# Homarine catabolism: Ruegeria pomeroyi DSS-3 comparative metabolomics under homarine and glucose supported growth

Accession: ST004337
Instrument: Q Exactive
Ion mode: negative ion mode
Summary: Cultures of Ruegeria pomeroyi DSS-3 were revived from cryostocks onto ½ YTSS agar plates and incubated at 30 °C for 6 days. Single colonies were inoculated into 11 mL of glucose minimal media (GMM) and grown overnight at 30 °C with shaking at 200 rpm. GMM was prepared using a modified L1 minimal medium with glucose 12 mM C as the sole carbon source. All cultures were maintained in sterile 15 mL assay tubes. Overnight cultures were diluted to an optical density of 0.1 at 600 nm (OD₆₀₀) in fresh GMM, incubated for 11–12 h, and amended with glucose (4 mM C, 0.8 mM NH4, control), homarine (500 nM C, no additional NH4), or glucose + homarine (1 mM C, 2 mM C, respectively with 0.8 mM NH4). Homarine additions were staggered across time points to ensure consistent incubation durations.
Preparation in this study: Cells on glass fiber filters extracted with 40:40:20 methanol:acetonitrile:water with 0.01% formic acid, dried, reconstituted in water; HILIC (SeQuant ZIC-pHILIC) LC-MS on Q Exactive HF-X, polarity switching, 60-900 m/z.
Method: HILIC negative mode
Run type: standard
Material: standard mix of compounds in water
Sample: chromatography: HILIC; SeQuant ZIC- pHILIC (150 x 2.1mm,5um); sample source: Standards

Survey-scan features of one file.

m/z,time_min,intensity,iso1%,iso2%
161.0459,15.92,1.2e5,-,-
113.0344,15.92,1.2e5,-,-
152.0456,15.92,1.0e5,-,-
146.0350,15.92,1.0e5,-,-
96.0554,15.92,9.9e4,-,-
184.0621,15.92,9.7e4,-,-
190.0728,15.92,9.7e4,-,-
174.0665,15.92,9.7e4,-,-
191.0932,15.92,9.2e4,-,-
191.0568,15.92,9.1e4,-,-
225.0889,15.92,8.7e4,-,-
193.0724,15.92,8.5e4,-,-
165.0773,15.92,8.0e4,-,-
135.0665,15.92,7.6e4,-,-
150.0299,15.92,7.3e4,-,-
151.0504,15.92,7.3e4,-,-
76.9868,15.92,7.3e4,-,-
154.0613,15.92,7.2e4,-,-
183.0668,15.92,6.7e4,-,-
213.0884,15.92,6.7e4,-,-
185.0823,15.92,6.7e4,-,-
151.0615,15.92,6.6e4,-,-
196.0622,15.92,6.5e4,-,-
142.0400,15.92,6.5e4,-,-
156.0558,15.92,6.4e4,-,-
179.0567,15.92,6.2e4,-,-
112.0392,15.92,6.0e4,-,-
205.0725,15.92,5.9e4,-,-
203.0933,15.92,5.6e4,-,-
176.0820,15.92,5.6e4,-,-
162.0777,15.92,5.5e4,-,-
230.1044,15.92,5.3e4,-,-
141.0295,15.92,5.2e4,-,-
104.0242,15.92,5.1e4,-,-
237.0891,15.92,4.9e4,-,-
137.0539,15.92,4.8e4,-,-
180.0772,15.92,4.7e4,-,-
200.0572,15.92,4.3e4,-,-
169.0511,15.92,4.3e4,-,-
166.0613,15.93,8.7e4,-,-
114.9329,15.93,5.0e4,-,-
85.0395,15.95,4.0e4,-,-
194.9053,15.97,2.7e5,-,-
61.0029,15.97,7.4e4,-,-
543.9528,15.97,6.1e4,-,-
122.0347,15.98,2.9e5,-,-
172.0620,15.98,1.2e5,-,-
61.0268,15.98,4.5e4,-,-
96.9762,16.00,1.3e5,-,-
61.0139,16.00,4.5e4,-,-
61.0165,16.01,9.6e4,-,-
117.9275,16.01,9.3e4,-,-
157.0113,16.01,4.0e4,-,-
123.0188,16.03,8.3e4,-,-
137.0458,16.03,5.6e4,-,-
129.0295,16.03,5.1e4,-,-
115.0137,16.03,5.0e4,-,-
271.4728,16.03,4.7e4,-,-
141.0659,16.03,4.3e4,-,-
165.0405,16.03,3.8e4,-,-
168.0406,16.03,3.8e4,-,-
156.9388,16.05,3.8e4,-,-
135.0189,16.08,3.7e4,-,-
72.9919,16.09,1.1e5,-,-
105.9347,16.09,7.9e4,-,-
99.9246,16.09,7.8e4,-,-
232.9241,16.09,6.9e4,-,-
126.0297,16.09,5.6e4,-,-
71.0125,16.14,4.6e4,-,-
112.9844,16.15,3.5e5,-,-
61.0065,16.15,4.4e4,-,-
61.0024,16.19,8.6e4,-,-
84.9894,16.25,5.7e4,-,-
214.0806,16.27,1.3e5,-,-
246.9298,16.27,5.9e4,-,-
61.0258,16.27,4.9e4,-,-
172.0620,16.28,1.3e5,-,-
61.0359,16.28,1.0e5,-,-
164.0821,16.28,7.3e4,-,-
205.0725,16.28,5.5e4,-,-
147.0302,16.28,5.0e4,-,-
158.0714,16.28,4.5e4,-,-
243.0999,16.28,4.5e4,-,-
121.0509,16.31,3.3e5,-,-
213.0736,16.31,1.2e5,-,-
210.0781,16.31,5.8e4,-,-
61.0168,16.34,1.3e5,-,-
226.8206,16.34,5.0e4,-,-
210.0589,16.36,1.3e5,-,-
132.9833,16.38,3.3e5,-,-
101.0596,16.38,1.5e5,-,-
121.0396,16.39,1.9e5,-,-
134.0713,16.39,1.2e5,-,-
67.0289,16.39,8.0e4,-,-
110.0429,16.39,7.7e4,-,-
94.0034,16.39,7.6e4,-,-
161.0824,16.39,7.4e4,-,-
158.0463,16.39,6.7e4,-,-
185.0823,16.39,6.3e4,-,-
100.0028,16.39,5.9e4,-,-
204.0886,16.39,5.5e4,-,-
141.0295,16.39,5.4e4,-,-
258.9442,16.39,4.2e4,-,-
142.9621,16.39,4.1e4,-,-
176.9318,16.39,3.7e4,-,-
134.9808,16.44,1.2e5,-,-
141.0005,16.45,7.4e4,-,-
171.1018,16.45,4.4e4,-,-
256.9465,16.47,9.6e4,-,-
165.0185,16.47,6.6e4,-,-
117.0909,16.47,5.6e4,-,-
195.9053,16.47,4.6e4,-,-
338.8952,16.47,4.1e4,-,-
61.0041,16.47,3.8e4,-,-
76.9868,16.48,6.4e4,-,-
184.0620,16.48,6.2e4,-,-
68.9945,16.48,5.9e4,-,-
230.1045,16.48,4.2e4,-,-
178.0614,16.52,6.2e4,-,-
183.0669,16.52,5.7e4,-,-
205.0726,16.52,4.0e4,-,-
232.0836,16.53,3.9e4,-,-
118.9409,16.53,3.7e4,-,-
98.9478,16.56,1.3e5,-,-
156.9388,16.56,4.0e4,-,-
61.0165,16.58,1.4e5,-,-
176.9318,16.58,5.2e4,-,-
61.0047,16.59,5.6e4,-,-
237.0892,16.59,4.0e4,-,-
61.0359,16.61,1.1e5,-,-
129.0294,16.61,5.3e4,-,-
122.0348,16.62,3.1e5,-,-
66.0085,16.62,2.7e5,-,-
107.0239,16.62,2.5e5,-,-
110.0348,16.62,2.3e5,-,-
65.9973,16.62,2.1e5,-,-
108.0191,16.62,1.9e5,-,-
125.0345,16.62,1.7e5,-,-
149.0459,16.62,1.6e5,-,-
111.0188,16.62,1.5e5,-,-
67.0289,16.62,9.2e4,-,-
138.0298,16.62,9.0e4,-,-
94.0034,16.62,7.6e4,-,-
84.0190,16.62,7.3e4,-,-
139.0503,16.62,7.2e4,-,-
98.0347,16.62,6.8e4,-,-
160.0619,16.62,6.7e4,-,-
179.0566,16.62,5.2e4,-,-
176.0821,16.62,4.9e4,-,-
115.0025,16.62,4.8e4,-,-
243.0999,16.62,4.6e4,-,-
96.9836,16.62,4.2e4,-,-
105.9348,16.62,4.2e4,-,-
171.1018,16.62,4.0e4,-,-
198.0780,16.64,1.1e5,-,-
115.0137,16.64,5.7e4,-,-
99.0552,16.64,3.8e4,-,-
146.0543,16.66,5.9e4,-,-
227.2012,16.66,4.2e4,-,-
61.0268,16.67,5.9e4,-,-
210.0781,16.67,5.8e4,-,-
188.0571,16.67,5.5e4,-,-
103.0388,16.67,5.3e4,-,-
142.0400,16.67,5.0e4,-,-
115.0057,16.67,4.1e4,-,-
338.8957,16.67,3.9e4,-,-
123.9718,16.67,3.7e4,-,-
280.9052,16.69,5.6e4,-,-
61.0360,16.72,8.9e4,-,-
61.0166,16.72,7.9e4,-,-
132.9832,16.73,3.3e5,-,-
121.0508,16.76,3.6e5,-,-
131.0353,16.76,3.3e5,-,-
118.0399,16.76,2.9e5,-,-
186.0778,16.76,2.2e5,-,-
172.9760,16.76,1.6e5,-,-
93.0082,16.76,1.5e5,-,-
90.0085,16.76,1.4e5,-,-
202.0728,16.76,1.1e5,-,-
173.0460,16.76,1.1e5,-,-
166.0613,16.76,9.9e4,-,-
228.0888,16.76,9.2e4,-,-
140.0455,16.76,9.2e4,-,-
184.0621,16.76,9.0e4,-,-
201.0775,16.76,8.6e4,-,-
89.0132,16.76,8.4e4,-,-
119.0603,16.76,8.3e4,-,-
200.0936,16.76,8.1e4,-,-
151.0503,16.76,6.2e4,-,-
147.0302,16.76,5.5e4,-,-
159.0303,16.76,5.5e4,-,-
169.0510,16.76,4.7e4,-,-
217.0726,16.76,4.3e4,-,-
230.1045,16.76,3.9e4,-,-
92.0322,16.76,3.9e4,-,-
99.9246,16.76,3.8e4,-,-
180.9574,16.78,1.3e5,-,-
61.0030,16.78,7.2e4,-,-
272.9243,16.78,6.5e4,-,-
235.1211,16.78,5.2e4,-,-
